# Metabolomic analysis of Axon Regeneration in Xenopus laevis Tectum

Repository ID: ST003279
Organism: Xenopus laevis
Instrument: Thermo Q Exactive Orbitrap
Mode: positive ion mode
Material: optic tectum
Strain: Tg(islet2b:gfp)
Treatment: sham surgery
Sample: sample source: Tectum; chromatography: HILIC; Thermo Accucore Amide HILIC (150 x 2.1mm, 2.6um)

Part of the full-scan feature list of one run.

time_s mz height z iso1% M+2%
274 83.0565 2.2e5 - - -
274 244.0919 1.1e5 - - -
276 83.0566 1.8e5 - - -
276 83.0684 8.8e4 - - -
277 323.2238 9.2e5 1 10 -
277 124.0755 2.9e5 - - -
277 302.1951 2.4e5 - - -
277 273.1662 2.0e5 - - -
277 208.1536 1.4e5 - - -
277 278.0661 1.4e5 - - -
277 147.1171 1.0e5 - - -
277 402.2318 1.0e5 - - -
278 79.9901 5.6e5 - - -
278 207.1121 2.2e5 - - -
278 284.0979 9.0e4 - - -
279 71.0245 4.0e5 - - -
281 105.1041 1.2e6 - - -
281 83.0563 2.2e5 - - -
282 84.0577 5.6e5 - - -
282 80.0499 2.2e5 - - -
282 83.0685 1.3e5 - - -
283 568.3375 1.3e5 - - -
283 107.1146 9.0e4 - - -
284 148.1135 4.1e5 - - -
284 210.1692 2.3e5 - - -
285 197.0001 2.5e5 - - -
285 112.0757 1.2e5 - - -
285 238.0264 1.2e5 - - -
285 240.1433 9.1e4 - - -
286 208.1172 4.2e5 - - -
286 134.0808 2.7e5 - - -
286 104.0707 1.3e5 - - -
288 104.1170 5.3e5 - - -
288 104.0785 4.4e5 - - -
288 104.1359 3.8e5 - - -
288 104.0458 1.4e5 - - -
289 253.2113 3.1e5 - - -
289 104.0922 1.9e5 - - -
289 80.0499 1.7e5 - - -
289 87.7067 8.6e4 - - -
290 106.0863 1.0e6 - - -
290 124.0966 2.7e5 - - -
290 104.0863 2.6e5 - - -
290 104.0915 1.7e5 - - -
290 168.1225 1.6e5 - - -
290 238.1276 1.4e5 - - -
291 122.0962 4.6e5 - - -
291 208.1173 4.5e5 - - -
291 82.0655 2.6e5 - - -
291 120.0806 2.2e5 - - -
291 108.0808 1.2e5 - - -
291 220.1172 9.8e4 - - -
293 360.3610 1.0e5 - - -
294 207.2061 1.0e6 1 14 -
294 298.3094 3.2e5 - - -
294 148.1327 2.5e5 - - -
294 313.1974 9.1e4 - - -
294 83.0808 8.8e4 - - -
295 102.1279 1.3e6 - - -
295 88.0760 1.2e6 - - -
295 90.0916 9.8e5 1 6 -
295 84.0578 6.3e5 - - -
295 83.0684 1.6e5 - - -
295 83.0531 1.5e5 - - -
295 76.0761 1.4e5 - - -
295 220.2053 9.7e4 - - -
295 227.0331 9.2e4 - - -
296 79.9901 7.2e5 - - -
296 104.1350 4.8e5 - - -
296 104.1267 2.4e5 - - -
296 318.2911 1.7e5 - - -
296 104.1312 1.5e5 - - -
296 329.3150 1.3e5 - - -
296 789.3646 8.6e4 - - -
297 179.1480 1.3e6 - - -
297 173.1279 3.5e5 - - -
297 120.1018 2.9e5 - - -
297 196.2054 2.6e5 - - -
297 301.2839 1.7e5 - - -
297 278.0661 1.5e5 - - -
297 336.2731 1.1e5 - - -
298 84.0577 5.1e5 - - -
300 104.1356 4.0e5 - - -
301 222.1692 6.5e5 - - -
301 81.9882 2.0e5 - - -
301 151.0960 1.1e5 - - -
302 243.1826 7.8e5 - - -
302 137.1183 6.9e5 - - -
302 273.1663 4.3e5 - - -
302 304.2989 4.1e5 - - -
302 148.1136 3.3e5 - - -
302 300.3251 2.3e5 - - -
302 217.1040 2.3e5 - - -
302 121.9742 1.8e5 - - -
302 203.9949 1.6e5 - - -
302 168.1127 1.4e5 - - -
302 146.1172 1.4e5 - - -
302 103.5142 1.1e5 - - -
302 107.0896 9.0e4 - - -
303 232.1148 4.5e5 - - -
303 176.1640 4.0e5 - - -
303 265.1108 2.4e5 - - -
303 215.1247 2.0e5 - - -
303 140.1259 9.1e4 - - -
304 88.0760 6.6e5 - - -
304 84.0578 4.1e5 - - -
306 137.9480 1.3e5 - - -
307 121.0161 8.8e5 - - -
308 102.0915 1.2e6 - - -
308 103.0867 1.4e5 - - -
311 118.1226 1.1e6 - - -
311 82.0528 1.0e6 - - -
311 90.9770 4.7e5 - - -
311 207.2062 3.8e5 1 10 -
311 106.9507 3.8e5 - - -
311 323.2240 3.1e5 1 12 -
311 122.9244 2.6e5 - - -
311 176.1641 2.4e5 - - -
311 273.1664 2.3e5 - - -
311 265.1109 2.2e5 - - -
311 182.0855 2.2e5 - - -
311 196.2054 1.9e5 - - -
311 298.3095 1.9e5 - - -
311 203.2225 1.5e5 - - -
311 258.8985 1.4e5 - - -
311 190.9114 1.3e5 - - -
311 112.8957 1.3e5 - - -
311 233.0779 1.2e5 - - -
311 289.1404 1.1e5 - - -
311 198.0593 1.0e5 - - -
311 146.1172 9.0e4 - - -
312 81.9883 7.0e5 - - -
312 232.1149 3.4e5 - - -
312 84.0578 3.0e5 - - -
312 150.0580 1.9e5 - - -
312 167.1537 1.7e5 - - -
312 147.9767 1.3e5 - - -
314 118.1226 1.2e6 - - -
317 69.0453 1.4e5 - - -
318 90.9770 1.2e6 - - -
318 132.0030 8.8e5 - - -
318 232.1149 4.6e5 1 10 -
318 106.1114 4.5e5 - - -
318 106.9507 3.8e5 - - -
318 182.0855 3.3e5 - - -
318 174.9376 2.8e5 - - -
318 323.2240 2.8e5 - - -
318 273.1664 2.7e5 - - -
318 242.9247 2.4e5 - - -
318 304.2991 2.0e5 - - -
318 176.1641 2.0e5 - - -
318 265.1110 1.9e5 - - -
318 215.1249 1.9e5 - - -
318 203.2225 1.9e5 - - -
318 121.9743 1.8e5 - - -
318 256.2991 1.6e5 - - -
318 298.3096 1.6e5 - - -
318 207.2063 1.5e5 - - -
318 188.9531 1.5e5 - - -
318 182.0808 1.4e5 - - -
318 313.1976 1.3e5 - - -
318 80.9483 1.2e5 - - -
318 96.9221 1.2e5 - - -
318 134.1173 1.0e5 - - -
318 176.0654 9.9e4 - - -
318 256.9401 9.8e4 - - -
318 114.1107 9.6e4 - - -
318 233.0780 8.8e4 - - -
323 106.0864 1.1e6 - - -
323 116.1071 7.0e5 - - -
323 106.1114 6.3e5 - - -
323 88.0762 6.2e5 - - -
323 111.0918 4.5e5 - - -
323 97.0764 3.8e5 - - -
323 80.9484 3.8e5 - - -
323 106.1139 3.7e5 - - -
323 86.0969 2.1e5 - - -
323 95.0243 2.0e5 - - -
323 88.1126 1.6e5 - - -
323 96.9222 1.2e5 - - -
323 760.5834 1.2e5 1 38 -
324 210.1331 1.3e6 - - -
324 226.9509 1.3e6 - - -
324 118.1227 1.1e6 - - -
324 104.9925 8.9e5 - - -
324 146.9800 6.8e5 - - -
324 202.1797 5.5e5 - - -
324 137.1185 4.1e5 - - -
324 217.1042 3.6e5 - - -
324 125.1073 2.9e5 - - -
324 166.0859 2.6e5 - - -
324 233.1742 9.7e4 - - -
324 207.2063 9.5e4 - - -
325 146.0683 1.1e5 - - -
325 100.0871 9.9e4 - - -
327 172.9794 1.3e6 1 3 -
327 232.1150 1.2e6 1 10 -
327 102.0552 1.1e6 - - -
327 118.0863 9.7e5 1 4 4
327 146.0185 9.1e5 - - -
327 240.9664 8.2e5 - - -
327 122.0812 8.1e5 1 6 -
327 182.0855 8.1e5 - - -
327 138.0659 7.1e5 - - -
327 215.1249 6.8e5 1 7 -
327 273.1664 6.2e5 1 15 -
327 104.1101 5.8e5 - - -
327 106.9507 5.7e5 - - -
327 242.9249 5.1e5 - - -
327 104.0786 5.1e5 - - -
327 174.9377 4.6e5 - - -
327 91.1135 4.4e5 - - -
327 255.1560 4.4e5 1 14 -
327 150.0580 4.2e5 - - -
327 203.2226 4.1e5 1 16 -
327 104.0961 4.0e5 - - -
327 308.9536 3.7e5 - - -
327 121.9744 3.6e5 - - -
327 106.0394 3.6e5 - - -
327 104.1124 3.4e5 - - -
327 126.1025 3.3e5 - - -
327 104.1138 3.2e5 - - -
327 323.2241 3.2e5 1 10 -
327 294.9382 3.1e5 - - -
327 104.1018 3.0e5 - - -
327 199.9901 2.9e5 - - -
327 250.2006 2.9e5 - - -
327 256.2992 2.8e5 1 19 -
327 216.9222 2.6e5 - - -
327 196.2055 2.6e5 1 14 -
327 130.1589 2.6e5 - - -
327 114.1278 2.5e5 - - -
327 265.1110 2.5e5 1 14 -
327 313.1976 2.4e5 - - -
327 135.0027 2.4e5 - - -
327 298.3097 2.4e5 - - -
327 304.2991 2.4e5 1 22 -
327 104.1181 2.3e5 - - -
327 332.3302 2.3e5 - - -
327 256.9404 2.3e5 - - -
327 182.0809 2.2e5 - - -
327 176.1642 2.2e5 - - -
327 186.9950 2.1e5 - - -
327 158.1536 2.1e5 - - -
327 376.9408 2.1e5 - - -
327 165.0131 2.0e5 - - -
327 84.0578 2.0e5 - - -
327 100.0396 1.9e5 - - -
327 188.9533 1.9e5 - - -
327 120.1019 1.9e5 - - -
327 104.1115 1.8e5 - - -
327 196.1441 1.8e5 - - -
327 254.9821 1.6e5 - - -
327 150.9974 1.6e5 - - -
327 182.1900 1.6e5 - - -
327 301.2842 1.5e5 - - -
327 147.9768 1.5e5 - - -
327 134.0810 1.5e5 - - -
327 308.2423 1.4e5 - - -
327 114.1108 1.4e5 - - -
327 196.0035 1.4e5 - - -
327 176.0654 1.4e5 - - -
327 141.1020 1.4e5 - - -
327 318.2915 1.3e5 - - -
327 322.9693 1.3e5 - - -
327 139.1227 1.3e5 - - -
327 300.3254 1.3e5 - - -
327 390.9565 1.3e5 - - -
327 278.0665 1.2e5 - - -
327 194.0218 1.2e5 - - -
327 188.0890 1.2e5 - - -
327 80.9935 1.2e5 - - -
327 318.0601 1.2e5 - - -
327 362.9252 1.2e5 - - -
327 324.9276 1.1e5 - - -
327 732.5521 1.1e5 1 39 -
327 310.9120 1.1e5 - - -
327 120.9662 1.1e5 - - -
327 392.9148 1.1e5 - - -
327 250.0728 1.1e5 - - -
327 194.1172 1.0e5 - - -
327 192.1226 1.0e5 - - -
327 134.1174 1.0e5 - - -
327 130.0974 1.0e5 - - -
327 329.3154 1.0e5 - - -
327 123.9713 9.9e4 - - -
327 119.1260 9.8e4 - - -
327 140.1260 9.7e4 - - -
327 144.1017 9.6e4 - - -
327 163.0003 9.5e4 - - -
327 232.8960 9.4e4 - - -
327 233.0781 8.7e4 - - -
327 160.0342 8.7e4 - - -
327 114.0914 8.7e4 - - -
328 223.1119 1.0e5 - - -
329 214.0056 9.9e4 - - -
333 90.9770 2.9e5 - - -
335 106.0864 5.6e5 - - -
335 102.0917 3.1e5 - - -
335 102.0553 3.0e5 - - -
335 97.0764 2.7e5 - - -
335 86.0969 1.2e5 - - -
335 76.0763 9.0e4 - - -
335 69.0454 8.7e4 - - -
335 88.1125 8.5e4 - - -
336 81.0452 1.0e6 - - -
336 232.1150 9.8e5 1 10 -
336 118.1227 9.3e5 - - -
336 172.9794 8.0e5 - - -
336 240.9665 7.6e5 - - -
336 210.1331 7.4e5 1 9 -
336 122.0812 7.2e5 - - -
336 132.1017 7.1e5 - - -
336 100.1124 6.5e5 1 8 -
336 102.1280 6.4e5 - - -
336 116.1071 6.3e5 - - -
336 273.1665 5.7e5 1 18 -
336 242.9249 5.7e5 - - -
336 118.0863 5.6e5 - - -
336 146.0185 5.2e5 - - -
336 182.0856 5.1e5 - - -
336 121.0161 5.1e5 - - -
336 215.1249 4.9e5 1 7 -
336 203.2226 4.8e5 1 18 -
336 199.9901 4.3e5 - - -
336 174.9377 4.2e5 - - -
336 202.1797 4.2e5 1 12 -
336 308.9537 3.9e5 - - -
336 255.1560 3.8e5 - - -
336 294.9382 3.7e5 - - -
336 111.0918 3.4e5 - - -
336 217.1042 3.3e5 - - -
336 106.9507 3.2e5 - - -
336 222.1694 3.0e5 1 10 -
336 126.1025 2.8e5 - - -
336 323.2241 2.7e5 - - -
336 87.0920 2.7e5 - - -
336 256.2992 2.6e5 - - -
336 313.1977 2.5e5 1 15 -
336 176.1642 2.4e5 - - -
336 150.0580 2.4e5 - - -
336 88.0762 2.4e5 - - -
336 256.9404 2.4e5 - - -
336 196.2056 2.3e5 - - -
336 216.9223 2.3e5 - - -
336 304.2991 2.3e5 1 18 -
336 121.9744 2.3e5 - - -
336 130.1589 2.1e5 - - -
336 106.0394 2.1e5 - - -
336 214.0056 1.9e5 - - -
336 188.9533 1.9e5 - - -
336 332.3303 1.9e5 - - -
336 376.9410 1.9e5 - - -
336 135.0027 1.8e5 - - -
336 250.2006 1.8e5 - - -
336 298.3097 1.8e5 - - -
336 90.0918 1.8e5 - - -
336 138.0659 1.8e5 - - -
336 125.1073 1.8e5 - - -
336 223.1118 1.8e5 - - -
336 173.0293 1.7e5 - - -
336 310.9120 1.7e5 - - -
336 324.9276 1.5e5 - - -
336 158.1537 1.5e5 - - -
336 120.1019 1.5e5 - - -
336 196.1441 1.5e5 - - -
336 182.1900 1.4e5 - - -
336 114.1278 1.4e5 - - -
336 173.0781 1.4e5 - - -
336 362.9252 1.3e5 - - -
336 147.9768 1.3e5 - - -
336 166.0859 1.3e5 - - -
336 322.9695 1.2e5 - - -
336 139.1227 1.2e5 - - -
336 168.1128 1.2e5 - - -
336 165.0131 1.2e5 - - -
336 157.0968 1.2e5 - - -
336 207.2064 1.2e5 - - -
336 233.0780 1.2e5 - - -
336 318.2915 1.1e5 - - -
336 392.9148 1.1e5 - - -
336 150.9975 1.1e5 - - -
336 254.9821 1.1e5 - - -
336 186.9950 1.1e5 - - -
336 182.0808 1.1e5 - - -
336 271.1299 9.9e4 - - -
336 230.9378 9.8e4 - - -
336 258.8989 9.7e4 - - -
336 444.9284 9.7e4 - - -
336 318.0598 9.4e4 - - -
336 194.1172 9.3e4 - - -
336 308.2422 9.0e4 - - -
336 232.8961 8.9e4 - - -
336 198.0594 8.7e4 - - -
336 163.0006 8.7e4 - - -
336 460.9019 8.5e4 - - -
340 79.9901 1.0e6 - - -
341 90.9769 1.6e5 - - -
342 284.3303 1.1e6 1 21 -
342 174.9376 1.4e5 - - -
